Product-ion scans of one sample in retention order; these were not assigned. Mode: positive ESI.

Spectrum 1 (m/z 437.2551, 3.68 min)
m/z | Rel. Int.
---: | ---:
183.113 | 100
262.827 | 100
188.073 | 98
435.096 | 86
373.132 | 84
387.830 | 84
195.064 | 80
287.876 | 80
259.896 | 76
382.303 | 76
392.098 | 76
141.105 | 75
207.054 | 73
302.196 | 73
253.132 | 71
278.156 | 71
314.875 | 71
350.107 | 71
396.886 | 71
255.023 | 69
395.214 | 69
351.255 | 67
239.076 | 65
356.865 | 65
332.888 | 61
187.102 | 57
280.058 | 55
305.127 | 55

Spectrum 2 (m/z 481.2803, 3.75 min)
m/z | Rel. Int.
---: | ---:
397.393 | 100
457.854 | 82
390.869 | 79
380.884 | 77
479.322 | 75
168.005 | 71
407.836 | 71
479.357 | 71
370.920 | 68
371.856 | 68
388.912 | 68
442.814 | 68
201.117 | 64
388.833 | 64
169.073 | 59
437.086 | 59
214.066 | 57
303.165 | 55
412.177 | 55
213.072 | 54
396.960 | 54
351.087 | 50
479.218 | 50
297.175 | 46
301.110 | 37
347.876 | 36
285.093 | 29
384.825 | 23

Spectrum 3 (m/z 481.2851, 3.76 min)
m/z | Rel. Int.
---: | ---:
351.404 | 100
215.142 | 98
349.124 | 95
383.814 | 93
259.085 | 89
337.376 | 89
189.147 | 87
314.056 | 85
351.348 | 85
378.870 | 84
323.230 | 80
162.063 | 78
205.119 | 78
219.137 | 78
275.133 | 78
283.123 | 78
405.825 | 76
321.978 | 73
378.208 | 73
432.128 | 73
168.018 | 71
303.179 | 71
350.863 | 71
165.013 | 65
211.077 | 65
286.893 | 65
368.013 | 62
215.046 | 60

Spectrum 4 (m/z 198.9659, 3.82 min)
m/z | Rel. Int.
---: | ---:
156.961 | 100
120.949 | 78
174.972 | 78
138.950 | 66
140.959 | 58
158.969 | 52
125.907 | 39
176.979 | 39
134.994 | 38
122.945 | 34
171.048 | 32
116.936 | 30
101.943 | 23
113.921 | 22
157.957 | 15
174.999 | 15
141.029 | 12

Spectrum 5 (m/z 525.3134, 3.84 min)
m/z | Rel. Int.
---: | ---:
361.161 | 100
413.265 | 98
410.820 | 93
201.050 | 81
415.096 | 80
386.847 | 76
133.049 | 75
201.117 | 75
301.124 | 75
406.816 | 73
362.971 | 71
380.752 | 71
401.471 | 68
466.833 | 68
274.978 | 66
293.171 | 66
315.063 | 63
470.777 | 63
523.306 | 63
211.138 | 61
321.176 | 61
412.011 | 61
123.045 | 58
404.295 | 58
478.282 | 58
381.175 | 54
66.882 | 49
433.288 | 49

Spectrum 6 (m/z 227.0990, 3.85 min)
m/z | Rel. Int.
---: | ---:
138.961 | 100
156.974 | 78
166.959 | 54
183.043 | 41
139.958 | 39
146.915 | 38
176.979 | 37
125.058 | 34
122.967 | 34
145.081 | 34
197.918 | 33
205.034 | 33
101.953 | 32
119.960 | 32
184.903 | 32
112.997 | 31
168.930 | 30
113.018 | 30
178.912 | 30
116.971 | 29
118.972 | 29
98.960 | 28
98.060 | 27
158.987 | 27
118.942 | 26
174.964 | 26
148.947 | 25
120.967 | 24

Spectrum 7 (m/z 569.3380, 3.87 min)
m/z | Rel. Int.
---: | ---:
364.680 | 100
324.839 | 90
492.043 | 90
399.209 | 79
185.101 | 77
103.051 | 72
383.831 | 67
215.020 | 62
451.201 | 62
269.174 | 59
537.129 | 59
414.168 | 57
212.105 | 56
521.787 | 56
416.825 | 52
566.460 | 51
398.724 | 49
449.200 | 48
486.685 | 48
339.013 | 46
365.958 | 46
566.128 | 46
332.848 | 44
393.215 | 43
372.805 | 38
461.230 | 38
436.039 | 36
507.936 | 33

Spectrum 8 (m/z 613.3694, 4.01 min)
m/z | Rel. Int.
---: | ---:
352.334 | 100
522.737 | 91
361.880 | 89
476.407 | 89
136.074 | 86
554.486 | 77
200.889 | 75
242.070 | 74
284.146 | 70
256.082 | 68
399.909 | 67
334.862 | 65
353.366 | 63
429.270 | 61
535.773 | 61
611.223 | 58
147.067 | 56
461.828 | 56
514.749 | 54
135.052 | 53
565.805 | 53
205.137 | 51
478.926 | 49
420.817 | 47
452.872 | 47
191.026 | 46
610.259 | 40
502.995 | 30

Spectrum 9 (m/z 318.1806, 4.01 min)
m/z | Rel. Int.
---: | ---:
205.129 | 100
178.124 | 42
277.011 | 32
235.190 | 30
202.118 | 30
195.050 | 27
137.055 | 26
133.100 | 26
267.058 | 25
260.911 | 24
271.123 | 24
288.933 | 22
230.927 | 22
268.156 | 22
242.027 | 21
275.906 | 21
316.184 | 21
262.102 | 21
261.918 | 20
223.138 | 19
298.873 | 19
206.128 | 19
219.889 | 18
105.067 | 18
119.087 | 17
159.085 | 17
224.142 | 16
232.936 | 16

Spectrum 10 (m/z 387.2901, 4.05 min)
m/z | Rel. Int.
---: | ---:
205.129 | 100
178.119 | 50
206.133 | 23
261.876 | 9
343.192 | 8
191.993 | 8
248.950 | 8
196.128 | 7
304.923 | 7
342.890 | 7
335.992 | 7
166.092 | 6
199.180 | 6
204.849 | 6
131.071 | 6
264.909 | 6
272.879 | 6
252.894 | 6
366.129 | 6
158.080 | 5
223.139 | 5
241.090 | 5
305.850 | 5
387.285 | 5
191.123 | 5
225.126 | 5
257.058 | 5
117.945 | 5

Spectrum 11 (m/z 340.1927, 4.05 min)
m/z | Rel. Int.
---: | ---:
244.922 | 100
185.109 | 95
248.197 | 95
146.077 | 82
321.893 | 79
295.911 | 77
133.084 | 76
134.091 | 76
340.190 | 76
127.033 | 74
189.092 | 74
269.941 | 74
309.915 | 74
265.143 | 73
269.974 | 71
285.147 | 71
333.127 | 71
280.197 | 69
265.954 | 68
123.113 | 66
282.956 | 65
337.673 | 65
149.058 | 63
230.099 | 63
243.920 | 63
324.150 | 61
219.028 | 60
289.052 | 60

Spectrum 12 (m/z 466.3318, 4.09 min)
m/z | Rel. Int.
---: | ---:
337.249 | 100
348.871 | 55
298.900 | 46
129.064 | 45
394.355 | 44
254.168 | 42
229.052 | 41
442.319 | 41
379.956 | 40
343.804 | 39
156.136 | 38
423.478 | 38
295.243 | 37
158.074 | 36
253.198 | 36
433.813 | 36
224.144 | 35
309.263 | 35
386.110 | 35
393.766 | 35
412.274 | 35
459.862 | 35
223.876 | 34
285.102 | 33
355.280 | 33
171.115 | 32
278.863 | 32
330.972 | 32

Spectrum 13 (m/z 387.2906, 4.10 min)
m/z | Rel. Int.
---: | ---:
205.129 | 100
178.119 | 25
206.132 | 11
196.133 | 3
207.133 | 2
224.153 | 2
102.067 | 2
328.378 | 2
343.657 | 2
184.143 | 1
270.877 | 1
205.074 | 1
281.161 | 1
179.123 | 1
205.182 | 1
218.051 | 1
54.902 | 1
189.886 | 1
209.997 | 1
295.120 | 1
325.079 | 1
178.069 | 1
310.879 | 1
155.079 | 1
203.132 | 1
223.144 | 1
305.192 | 1
260.840 | 1

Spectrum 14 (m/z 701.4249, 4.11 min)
m/z | Rel. Int.
---: | ---:
358.212 | 100
457.816 | 96
475.743 | 94
209.070 | 90
287.133 | 82
625.213 | 78
590.673 | 76
517.802 | 72
446.226 | 70
574.817 | 70
606.773 | 70
673.267 | 70
454.734 | 66
622.047 | 64
441.161 | 62
205.123 | 58
504.822 | 56
588.821 | 52
604.725 | 52
644.455 | 52
479.492 | 50
699.343 | 50
511.296 | 38
444.810 | 32
542.288 | 26
581.642 | 24
652.758 | 22
505.390 | 12

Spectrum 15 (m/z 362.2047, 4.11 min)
m/z | Rel. Int.
---: | ---:
183.146 | 100
205.128 | 66
362.202 | 64
156.140 | 49
149.034 | 45
129.964 | 42
327.879 | 38
144.078 | 38
328.818 | 37
140.139 | 36
256.869 | 36
288.017 | 36
208.224 | 34
262.879 | 34
135.930 | 33
118.023 | 32
177.117 | 32
215.133 | 32
316.906 | 30
141.957 | 29
268.204 | 29
247.113 | 29
126.063 | 28
171.032 | 28
158.957 | 27
295.832 | 27
298.887 | 27
139.036 | 26

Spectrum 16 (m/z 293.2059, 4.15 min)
m/z | Rel. Int.
---: | ---:
248.111 | 100
212.095 | 85
202.130 | 57
211.126 | 52
230.102 | 45
194.085 | 44
239.106 | 40
245.143 | 38
160.140 | 35
207.134 | 34
143.095 | 33
237.144 | 33
265.158 | 31
114.096 | 31
132.075 | 31
193.117 | 31
154.037 | 30
203.123 | 30
258.156 | 30
273.201 | 30
248.940 | 29
158.992 | 28
199.006 | 28
229.999 | 28
129.071 | 27
156.138 | 27
258.099 | 27
165.016 | 27

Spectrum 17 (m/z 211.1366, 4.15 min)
m/z | Rel. Int.
---: | ---:
194.082 | 100
158.962 | 96
96.996 | 85
186.936 | 74
153.066 | 72
141.066 | 68
168.977 | 66
114.949 | 64
145.952 | 62
172.101 | 61
171.071 | 58
141.007 | 55
152.140 | 54
164.961 | 54
181.992 | 54
184.967 | 54
195.091 | 54
109.104 | 53
150.964 | 53
134.938 | 49
179.055 | 49
118.998 | 47
157.050 | 47
135.075 | 46
190.084 | 45
175.040 | 43
176.974 | 42
186.960 | 38

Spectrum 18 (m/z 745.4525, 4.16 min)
m/z | Rel. Int.
---: | ---:
651.873 | 100
577.535 | 98
600.025 | 78
513.868 | 74
463.022 | 62
607.768 | 59
455.655 | 57
656.959 | 57
743.451 | 55
178.111 | 53
432.231 | 53
552.818 | 47
568.673 | 45
531.065 | 41
602.817 | 41
665.193 | 40
659.671 | 38
374.902 | 26
565.095 | 17

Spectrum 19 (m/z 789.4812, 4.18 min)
m/z | Rel. Int.
---: | ---:
547.804 | 100
659.723 | 95
186.074 | 86
675.692 | 84
600.231 | 82
552.716 | 75
650.710 | 75
614.791 | 73
650.964 | 66
628.113 | 57
787.401 | 52
135.047 | 48
671.208 | 48
777.657 | 45
679.235 | 34
667.305 | 32
675.733 | 23
756.692 | 20
312.703 | 14

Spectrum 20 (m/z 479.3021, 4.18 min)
m/z | Rel. Int.
---: | ---:
351.244 | 100
441.910 | 92
477.266 | 92
295.935 | 91
346.037 | 91
365.813 | 89
266.119 | 87
363.365 | 87
356.155 | 85
198.120 | 79
233.079 | 79
254.159 | 79
276.866 | 75
395.998 | 75
221.127 | 72
355.149 | 72
395.875 | 72
391.464 | 68
437.220 | 68
284.817 | 64
279.212 | 62
295.151 | 60
343.070 | 60
251.093 | 55
300.130 | 55
363.889 | 51
446.810 | 51
369.190 | 49

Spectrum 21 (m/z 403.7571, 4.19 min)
m/z | Rel. Int.
---: | ---:
205.133 | 100
221.106 | 98
337.164 | 94
257.032 | 85
217.129 | 83
402.189 | 78
245.979 | 74
164.921 | 72
166.087 | 72
338.075 | 72
133.086 | 68
241.068 | 68
140.137 | 65
223.103 | 65
364.957 | 65
246.135 | 63
133.031 | 61
270.851 | 61
329.031 | 61
301.857 | 57
218.069 | 55
287.356 | 55
385.888 | 55
368.884 | 54
353.231 | 52
381.230 | 52
391.322 | 51
225.102 | 49

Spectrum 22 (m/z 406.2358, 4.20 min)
m/z | Rel. Int.
---: | ---:
133.082 | 100
137.133 | 55
278.940 | 54
371.872 | 53
183.127 | 51
350.011 | 50
345.113 | 48
174.972 | 47
124.080 | 46
177.111 | 46
225.094 | 46
263.926 | 45
390.197 | 45
367.094 | 44
371.692 | 44
150.098 | 43
403.723 | 43
404.211 | 43
188.100 | 42
269.148 | 42
387.376 | 42
313.359 | 40
347.390 | 40
332.180 | 39
223.133 | 38
277.098 | 38
340.866 | 38
128.058 | 37

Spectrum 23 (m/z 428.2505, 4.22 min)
m/z | Rel. Int.
---: | ---:
133.082 | 100
166.089 | 65
406.896 | 62
341.851 | 57
357.859 | 57
131.062 | 55
366.891 | 53
268.188 | 52
144.073 | 51
328.898 | 51
339.654 | 51
275.245 | 49
425.718 | 49
321.386 | 48
316.839 | 47
327.167 | 46
357.998 | 46
240.945 | 45
167.101 | 43
191.104 | 43
211.095 | 43
390.846 | 42
263.128 | 41
321.186 | 41
426.219 | 41
236.064 | 39
356.181 | 39
365.105 | 35

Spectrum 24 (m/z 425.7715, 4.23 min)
m/z | Rel. Int.
---: | ---:
396.834 | 100
144.080 | 95
326.876 | 90
325.007 | 87
400.904 | 85
209.113 | 84
184.019 | 82
334.851 | 82
357.889 | 82
369.400 | 82
352.876 | 79
175.130 | 77
415.895 | 76
305.979 | 74
166.088 | 73
234.915 | 73
324.882 | 73
242.064 | 71
359.408 | 71
330.890 | 69
232.117 | 68
125.122 | 66
133.083 | 66
136.062 | 66
210.991 | 66
364.908 | 66
372.332 | 66
306.913 | 63

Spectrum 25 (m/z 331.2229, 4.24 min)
m/z | Rel. Int.
---: | ---:
329.177 | 100
329.202 | 93
172.932 | 72
283.931 | 70
274.117 | 68
224.887 | 67
163.152 | 59
239.911 | 59
273.169 | 59
266.860 | 58
196.872 | 57
256.066 | 54
251.912 | 53
299.896 | 53
176.910 | 52
168.969 | 51
185.925 | 49
174.983 | 48
279.249 | 47
299.145 | 47
153.026 | 46
155.895 | 46
212.143 | 46
308.155 | 46
269.922 | 44
278.916 | 44
152.957 | 43
205.077 | 43

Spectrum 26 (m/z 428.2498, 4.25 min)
m/z | Rel. Int.
---: | ---:
133.086 | 100
155.096 | 67
266.905 | 66
365.881 | 58
343.369 | 55
383.347 | 55
175.093 | 54
217.132 | 53
124.071 | 52
144.080 | 52
146.092 | 52
253.106 | 52
356.891 | 52
425.734 | 52
181.123 | 49
408.214 | 48
105.999 | 47
321.878 | 47
360.911 | 44
155.039 | 42
335.843 | 42
324.107 | 41
336.368 | 41
159.095 | 39
215.055 | 39
382.848 | 39
406.318 | 39
126.070 | 38

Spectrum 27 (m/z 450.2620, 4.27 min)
m/z | Rel. Int.
---: | ---:
166.084 | 100
351.792 | 88
447.241 | 88
224.109 | 82
420.257 | 82
151.150 | 80
263.121 | 79
145.073 | 77
338.198 | 76
277.983 | 74
301.846 | 74
348.158 | 74
416.902 | 74
270.795 | 73
290.034 | 71
346.774 | 70
175.101 | 68
447.743 | 68
188.100 | 67
377.864 | 67
401.390 | 67
344.846 | 65
370.939 | 65
404.343 | 65
350.815 | 64
383.467 | 64
432.922 | 64
177.112 | 62

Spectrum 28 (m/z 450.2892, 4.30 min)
m/z | Rel. Int.
---: | ---:
398.843 | 100
133.085 | 97
361.111 | 96
155.091 | 93
429.851 | 85
448.419 | 85
410.687 | 81
155.108 | 78
431.892 | 75
320.869 | 72
374.139 | 72
384.400 | 68
254.092 | 65
421.123 | 64
347.115 | 62
387.355 | 62
413.212 | 62
337.106 | 61
371.818 | 59
379.355 | 59
344.044 | 58
351.434 | 58
396.655 | 58
388.125 | 55
432.919 | 55
267.127 | 52
416.845 | 51
373.824 | 46

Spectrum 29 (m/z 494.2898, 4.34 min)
m/z | Rel. Int.
---: | ---:
435.208 | 100
146.092 | 98
407.985 | 98
133.083 | 95
471.135 | 92
134.087 | 88
491.255 | 88
248.216 | 85
451.861 | 85
465.321 | 85
353.890 | 80
492.250 | 80
384.369 | 76
446.865 | 76
233.113 | 75
369.890 | 75
369.343 | 71
379.859 | 71
385.204 | 71
491.752 | 71
343.414 | 70
452.877 | 70
191.104 | 68
471.792 | 68
382.922 | 66
414.281 | 64
434.834 | 64
455.991 | 64

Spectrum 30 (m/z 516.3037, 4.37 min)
m/z | Rel. Int.
---: | ---:
178.116 | 100
166.086 | 98
338.195 | 98
384.965 | 92
161.114 | 88
233.228 | 86
426.297 | 78
430.866 | 78
497.479 | 78
210.118 | 76
468.658 | 76
177.106 | 73
401.913 | 73
341.954 | 71
383.132 | 71
435.951 | 71
468.171 | 71
452.893 | 68
499.194 | 68
501.197 | 66
175.090 | 64
428.515 | 64
513.228 | 63
398.361 | 61
413.863 | 61
460.797 | 61
513.259 | 61
255.105 | 59

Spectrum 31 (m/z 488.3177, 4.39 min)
m/z | Rel. Int.
---: | ---:
185.033 | 100
307.704 | 92
220.870 | 87
433.010 | 80
389.419 | 77
335.843 | 75
148.995 | 72
194.062 | 67
413.254 | 67
486.258 | 67
385.141 | 66
392.827 | 66
470.289 | 66
428.860 | 64
446.866 | 64
213.162 | 62
425.168 | 61
315.855 | 59
356.914 | 59
282.912 | 56
362.849 | 56
337.779 | 54
469.214 | 54
133.093 | 52
307.181 | 52
166.089 | 51
348.883 | 51
394.846 | 51

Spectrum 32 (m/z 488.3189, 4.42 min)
m/z | Rel. Int.
---: | ---:
446.841 | 100
333.818 | 93
428.841 | 87
428.883 | 87
421.659 | 85
233.165 | 82
61.996 | 79
333.868 | 79
249.129 | 75
485.430 | 75
348.883 | 74
291.154 | 72
368.911 | 72
278.096 | 71
414.273 | 71
156.137 | 66
215.137 | 66
363.389 | 66
448.850 | 66
228.138 | 64
219.143 | 59
182.990 | 57
310.091 | 57
329.891 | 56
471.291 | 56
405.866 | 54
430.843 | 54
485.377 | 54

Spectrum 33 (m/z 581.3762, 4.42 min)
m/z | Rel. Int.
---: | ---:
545.320 | 100
97.026 | 88
456.000 | 88
424.307 | 85
326.887 | 78
207.106 | 77
579.291 | 77
450.234 | 75
337.169 | 73
198.086 | 70
306.854 | 67
452.788 | 67
378.836 | 65
464.369 | 63
213.107 | 62
219.105 | 60
226.038 | 60
327.017 | 60
453.237 | 60
217.106 | 57
407.242 | 55
457.796 | 55
306.073 | 53
403.887 | 52
428.850 | 52
464.854 | 52
449.322 | 50
202.067 | 47

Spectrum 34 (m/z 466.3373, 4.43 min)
m/z | Rel. Int.
---: | ---:
337.253 | 100
213.162 | 66
412.281 | 65
199.147 | 59
413.280 | 41
147.116 | 40
227.173 | 38
157.143 | 34
241.197 | 34
227.137 | 33
319.238 | 33
412.317 | 33
209.132 | 31
464.270 | 26
123.096 | 26
320.242 | 25
356.937 | 25
195.022 | 24
228.192 | 24
255.200 | 24
287.906 | 24
121.107 | 23
169.103 | 23
199.012 | 23
302.189 | 23
334.699 | 23
264.169 | 23
229.158 | 22

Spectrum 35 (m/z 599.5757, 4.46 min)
m/z | Rel. Int.
---: | ---:
482.724 | 100
495.236 | 83
177.109 | 78
397.168 | 78
337.132 | 76
392.174 | 76
461.842 | 76
205.132 | 71
504.244 | 71
516.793 | 68
234.172 | 64
596.357 | 61
307.066 | 56
461.417 | 56
232.044 | 54
259.069 | 54
421.299 | 54
523.206 | 54
460.419 | 53
487.419 | 53
448.782 | 47
505.302 | 47
488.320 | 46
493.413 | 46
505.257 | 46
542.067 | 46
454.926 | 42
502.790 | 42

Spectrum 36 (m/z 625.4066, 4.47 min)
m/z | Rel. Int.
---: | ---:
335.256 | 100
99.032 | 82
304.137 | 82
330.174 | 74
444.790 | 74
537.253 | 74
485.838 | 71
310.978 | 67
450.990 | 67
261.120 | 62
345.912 | 62
533.174 | 62
252.129 | 57
510.262 | 57
372.836 | 54
469.948 | 54
504.251 | 54
552.773 | 54
290.116 | 52
514.168 | 51
502.710 | 49
326.146 | 46
494.900 | 46
541.960 | 44
556.269 | 44
399.014 | 41
608.192 | 41
509.503 | 39

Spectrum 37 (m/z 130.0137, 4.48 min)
m/z | Rel. Int.
---: | ---:
90.901 | 100
117.976 | 26

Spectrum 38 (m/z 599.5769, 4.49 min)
m/z | Rel. Int.
---: | ---:
274.160 | 100
459.253 | 87
510.294 | 85
406.753 | 81
140.145 | 79
358.123 | 77
384.939 | 77
312.841 | 75
120.084 | 70
504.270 | 70
569.320 | 70
243.892 | 68
515.188 | 68
565.835 | 68
575.143 | 68
588.441 | 64
180.099 | 60
339.112 | 60
402.082 | 59
227.093 | 57
443.175 | 57
533.257 | 57
435.906 | 53
225.132 | 51
337.202 | 47
236.082 | 45
462.424 | 45
222.880 | 43

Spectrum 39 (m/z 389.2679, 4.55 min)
m/z | Rel. Int.
---: | ---:
149.025 | 100
205.133 | 65
355.881 | 42
225.004 | 42
120.098 | 41
190.046 | 40
310.869 | 40
387.233 | 40
245.109 | 38
149.102 | 38
195.874 | 38
278.136 | 36
171.079 | 35
317.112 | 34
186.042 | 34
281.025 | 34
311.863 | 34
319.900 | 33
329.173 | 31
371.143 | 31
331.832 | 30
99.072 | 28
134.059 | 28
134.941 | 28
181.858 | 28
276.198 | 28
299.128 | 28
164.914 | 27

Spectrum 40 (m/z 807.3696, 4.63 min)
m/z | Rel. Int.
---: | ---:
494.185 | 100
563.214 | 24
518.185 | 24
495.225 | 17
716.740 | 14
805.814 | 14
98.077 | 13
397.143 | 13
496.199 | 12
725.543 | 12
587.059 | 12
591.199 | 12
217.123 | 12
359.222 | 12
494.248 | 12
496.157 | 11
790.341 | 11
283.060 | 11
314.144 | 11
466.152 | 11
660.241 | 11
413.284 | 10
676.721 | 10
135.049 | 10
535.229 | 10
662.240 | 10
676.524 | 10
785.798 | 10

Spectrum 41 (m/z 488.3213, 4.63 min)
m/z | Rel. Int.
---: | ---:
120.082 | 100
384.911 | 66
406.322 | 66
387.896 | 59
392.823 | 54
129.046 | 51
419.209 | 51
208.098 | 49
351.885 | 48
400.896 | 48
181.986 | 47
301.818 | 47
413.260 | 47
140.955 | 46
353.047 | 46
395.863 | 46
440.814 | 46
349.076 | 45
374.809 | 45
267.003 | 44
416.832 | 44
196.088 | 43
364.816 | 43
391.215 | 43
227.092 | 42
332.851 | 42
347.835 | 42
378.866 | 42

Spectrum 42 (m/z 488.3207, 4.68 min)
m/z | Rel. Int.
---: | ---:
413.269 | 100
470.286 | 57
379.014 | 56
392.820 | 53
409.805 | 49
428.854 | 46
421.005 | 43
391.201 | 41
369.883 | 40
477.251 | 40
218.154 | 39
309.142 | 38
375.203 | 36
305.130 | 35
325.191 | 34
261.005 | 33
351.379 | 33
386.894 | 33
472.718 | 33
133.086 | 32
322.215 | 32
380.842 | 32
414.273 | 32
254.146 | 32
379.173 | 32
159.080 | 31
162.936 | 31
163.033 | 31

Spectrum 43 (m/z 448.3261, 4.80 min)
m/z | Rel. Int.
---: | ---:
331.407 | 100
145.104 | 96
243.093 | 92
319.239 | 91
330.867 | 89
411.215 | 89
262.924 | 87
414.851 | 87
183.126 | 85
187.112 | 85
256.177 | 83
337.247 | 83
132.080 | 81
236.127 | 81
409.836 | 81
419.726 | 81
207.094 | 79
181.039 | 77
338.876 | 77
394.232 | 77
214.996 | 75
270.965 | 75
372.804 | 75
227.987 | 74
320.248 | 74
353.818 | 74
119.085 | 72
422.970 | 72

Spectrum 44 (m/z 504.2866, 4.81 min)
m/z | Rel. Int.
---: | ---:
125.062 | 100
217.023 | 95
129.098 | 86
337.109 | 77
394.833 | 75
308.948 | 71
277.147 | 68
143.083 | 66
259.915 | 66
432.814 | 66
154.081 | 64
297.014 | 64
382.801 | 64
393.814 | 64
449.278 | 63
353.840 | 61
407.181 | 61
378.862 | 57
426.165 | 57
502.338 | 57
414.795 | 55
248.243 | 54
306.860 | 54
176.140 | 52
278.882 | 52
395.296 | 52
482.827 | 52
428.795 | 46

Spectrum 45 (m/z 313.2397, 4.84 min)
m/z | Rel. Int.
---: | ---:
198.124 | 100
182.096 | 77
269.219 | 76
207.039 | 74
162.916 | 73
185.116 | 73
212.097 | 72
220.095 | 72
268.203 | 71
136.918 | 65
266.860 | 64
112.990 | 62
212.137 | 60
202.007 | 59
304.911 | 59
276.892 | 56
296.195 | 56
159.112 | 55
182.077 | 55
286.166 | 55
118.964 | 54
174.988 | 54
107.078 | 53
113.066 | 53
207.143 | 53
131.082 | 51
241.145 | 51
222.129 | 50

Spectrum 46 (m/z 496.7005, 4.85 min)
m/z | Rel. Int.
---: | ---:
140.144 | 100
301.220 | 69
477.250 | 65
399.339 | 57
463.047 | 57
467.779 | 57
371.326 | 56
401.362 | 54
388.715 | 52
389.886 | 52
280.164 | 51
315.154 | 51
359.871 | 51
208.124 | 48
133.091 | 47
261.107 | 47
291.096 | 47
442.839 | 47
226.948 | 46
321.232 | 46
415.772 | 46
333.192 | 45
393.221 | 44
402.847 | 44
178.108 | 43
293.904 | 43
416.889 | 43
206.090 | 42

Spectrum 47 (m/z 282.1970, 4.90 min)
m/z | Rel. Int.
---: | ---:
184.109 | 100
161.036 | 36
260.915 | 34
246.904 | 32
171.944 | 32
184.069 | 30
109.098 | 27
210.892 | 27
220.131 | 27
241.189 | 27
198.142 | 26
185.113 | 25
135.119 | 25
169.008 | 24
181.091 | 23
171.103 | 23
159.072 | 21
203.175 | 21
195.042 | 20
221.133 | 20
108.052 | 19
124.076 | 18
145.095 | 18
212.152 | 18
116.062 | 18
144.094 | 18
168.021 | 18
115.961 | 17

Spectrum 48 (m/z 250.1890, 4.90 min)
m/z | Rel. Int.
---: | ---:
198.930 | 100
96.021 | 40
146.043 | 40
234.947 | 39
103.057 | 39
156.886 | 39
117.070 | 36
121.096 | 34
186.142 | 34
196.085 | 34
107.086 | 34
156.976 | 33
183.127 | 33
191.084 | 33
242.049 | 33
184.030 | 32
219.128 | 32
143.043 | 31
176.902 | 31
167.913 | 30
142.993 | 27
235.953 | 27
201.940 | 25
206.928 | 22
164.919 | 20
190.933 | 20
127.073 | 18
242.994 | 17

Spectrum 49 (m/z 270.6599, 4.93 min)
m/z | Rel. Int.
---: | ---:
170.996 | 100
197.109 | 89
171.103 | 76
189.076 | 76
243.954 | 76
182.935 | 74
135.073 | 73
187.107 | 71
215.975 | 67
210.095 | 66
228.083 | 64
136.919 | 63
210.116 | 63
113.995 | 61
184.106 | 61
204.066 | 61
126.090 | 59
147.116 | 59
149.134 | 59
193.034 | 59
108.090 | 57
171.058 | 57
177.111 | 57
203.143 | 57
136.076 | 56
195.114 | 54
244.128 | 54
254.124 | 53

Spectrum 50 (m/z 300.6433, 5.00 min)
m/z | Rel. Int.
---: | ---:
128.076 | 100
253.138 | 100
119.083 | 98
186.090 | 98
226.109 | 98
276.951 | 95
184.114 | 89
240.988 | 88
104.106 | 86
132.100 | 86
180.098 | 86
150.005 | 82
256.193 | 82
137.132 | 79
170.120 | 79
237.902 | 79
254.203 | 73
297.031 | 73
225.165 | 71
133.045 | 70
149.063 | 70
198.136 | 68
281.895 | 68
299.117 | 68
142.086 | 66
222.877 | 66
241.062 | 66
119.018 | 64

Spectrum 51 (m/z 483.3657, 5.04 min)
m/z | Rel. Int.
---: | ---:
412.285 | 100
398.826 | 42
237.141 | 37
261.109 | 35
387.065 | 35
153.043 | 34
407.177 | 34
425.015 | 34
290.111 | 33
253.188 | 32
402.387 | 31
414.281 | 30
283.233 | 29
209.158 | 28
230.169 | 28
184.092 | 28
227.145 | 28
346.852 | 28
425.832 | 28
348.871 | 27
426.173 | 27
214.159 | 26
319.246 | 26
337.246 | 26
337.285 | 26
441.265 | 26
210.141 | 25
431.308 | 25

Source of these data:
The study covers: Acropora, Porites
Mass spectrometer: maXis
Study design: Coral holobionts on remote reef islands were sampled along transects across the interface with competing algae or other corals. Samples A to E run from coral, through the interaction zone, into the competitor. The study tests how self versus non-self interactions change the coral metabolome.
This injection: transect sample: C; method: maXis qTOF positive mode; extract: 70% methanol; material: coral or algae tissue disc; setting: Starbuck island
Data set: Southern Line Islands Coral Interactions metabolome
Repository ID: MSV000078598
